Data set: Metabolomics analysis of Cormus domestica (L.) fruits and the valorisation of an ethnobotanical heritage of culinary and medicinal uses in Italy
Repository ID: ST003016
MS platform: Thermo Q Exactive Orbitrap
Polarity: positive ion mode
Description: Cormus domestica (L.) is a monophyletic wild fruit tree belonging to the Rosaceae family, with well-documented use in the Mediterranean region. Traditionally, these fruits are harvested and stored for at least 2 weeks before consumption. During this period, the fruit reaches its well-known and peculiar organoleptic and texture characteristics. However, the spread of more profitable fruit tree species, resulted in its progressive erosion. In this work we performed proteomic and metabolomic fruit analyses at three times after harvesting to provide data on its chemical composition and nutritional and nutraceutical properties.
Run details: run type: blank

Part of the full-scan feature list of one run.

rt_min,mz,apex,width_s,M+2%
13.30,190.0037,7.5e5,10,-
13.30,165.9805,7.2e5,17,-
13.30,158.9976,6.1e5,10,-
13.30,277.9525,4.9e5,5,-
13.30,338.3412,2.8e6,21,-
13.30,157.9632,2.0e6,22,-
13.30,173.0207,1.5e6,4,-
13.30,217.1431,1.1e6,28,-
13.30,313.2732,1.1e6,21,-
13.30,161.9138,9.9e5,10,-
13.30,285.2420,9.4e5,20,-
13.30,271.9201,6.0e5,13,-
13.30,313.0236,5.1e5,6,-
13.30,288.9061,4.6e5,7,-
13.31,289.9558,8.3e5,8,-
13.31,164.9938,4.6e5,3,-
13.32,270.9217,9.4e5,15,-
13.32,139.0068,6.5e5,14,-
13.32,284.9065,6.2e5,9,-
13.32,117.9708,6.0e5,15,-
13.32,114.9638,2.1e6,19,-
13.32,282.9078,1.0e6,11,-
13.32,317.9508,8.0e5,9,-
13.32,197.0027,7.1e5,9,-
13.32,108.9759,6.8e5,15,-
13.32,109.9837,5.9e5,14,-
13.33,131.9501,2.0e6,21,-
13.33,280.9110,1.7e6,11,-
13.33,210.0182,1.0e6,11,-
13.33,281.9178,7.0e5,29,-
13.33,309.9066,6.0e5,13,-
13.33,176.0244,5.8e5,4,-
13.33,200.0392,5.3e5,7,-
13.33,142.0021,5.2e5,13,-
13.33,256.9444,1.4e6,13,-
13.33,180.0334,1.1e6,24,-
13.33,281.9104,7.7e5,15,-
13.34,266.9818,9.2e5,9,-
13.34,195.0108,5.9e5,7,-
13.34,173.9996,5.0e5,17,-
13.35,303.9349,9.3e5,13,-
13.36,177.9920,2.3e6,23,-
13.36,133.9658,4.6e5,31,-
13.36,201.0234,1.8e6,24,-
13.36,173.0222,1.4e6,5,-
13.36,163.9692,5.1e5,18,-
13.37,140.0060,6.3e5,15,-
13.37,274.9172,4.7e5,8,-
13.37,142.9991,4.6e5,13,-
13.38,284.9996,7.0e5,23,-
13.38,282.9579,4.9e5,12,-
13.38,240.1954,4.4e5,5,-
13.38,143.9985,7.0e5,5,-
13.38,278.9657,6.7e5,16,-
13.38,279.9646,6.7e5,14,-
13.38,281.9607,5.6e5,15,-
13.39,280.9611,2.7e6,15,-
13.40,271.9090,2.5e6,19,-
13.40,255.2507,4.9e5,7,-
13.40,398.2321,4.7e5,4,-
13.41,383.3302,4.8e5,10,-
13.41,161.0806,4.7e5,27,-
13.41,208.9896,6.3e5,23,-
13.42,181.0017,5.2e5,28,-
13.43,175.9882,1.6e6,30,-
13.43,179.9916,5.7e5,39,-
13.44,173.0223,9.8e5,7,-
13.44,279.9111,5.6e5,15,-
13.45,188.0076,1.1e6,25,-
13.45,240.1953,4.3e5,4,-
13.45,189.1118,5.9e5,26,-
13.45,341.3046,5.5e5,12,-
13.45,355.2838,4.9e5,41,-
13.46,157.0176,2.4e6,40,-
13.46,161.0097,1.6e6,36,-
13.46,162.9913,1.6e6,39,-
13.46,236.9900,5.1e5,36,-
13.50,191.9716,3.2e6,40,-
13.50,189.0046,1.2e6,29,-
13.50,123.0915,4.4e5,4,-
13.51,185.0125,1.7e6,25,-
13.51,186.0116,1.6e6,27,-
13.52,160.0128,1.6e6,40,-
13.53,158.0167,2.3e6,36,-
13.55,203.1274,1.4e6,35,-
13.55,124.1119,5.0e5,3,-
13.56,297.2786,8.5e5,40,-
13.57,157.0859,7.1e5,80,-
13.59,164.9802,1.0e6,17,-
13.60,178.9634,2.8e6,37,-
13.61,258.9012,5.1e5,28,-
13.61,153.0070,4.5e5,26,-
13.64,209.9818,6.7e5,51,-
13.68,170.9968,8.0e5,60,-
13.71,154.9815,1.9e6,58,-
13.73,184.9887,6.9e5,50,-
13.78,173.9921,5.2e5,60,-
13.81,125.9860,9.4e5,5,-
13.84,125.9860,8.8e5,2,-
13.90,171.9959,6.8e5,59,-
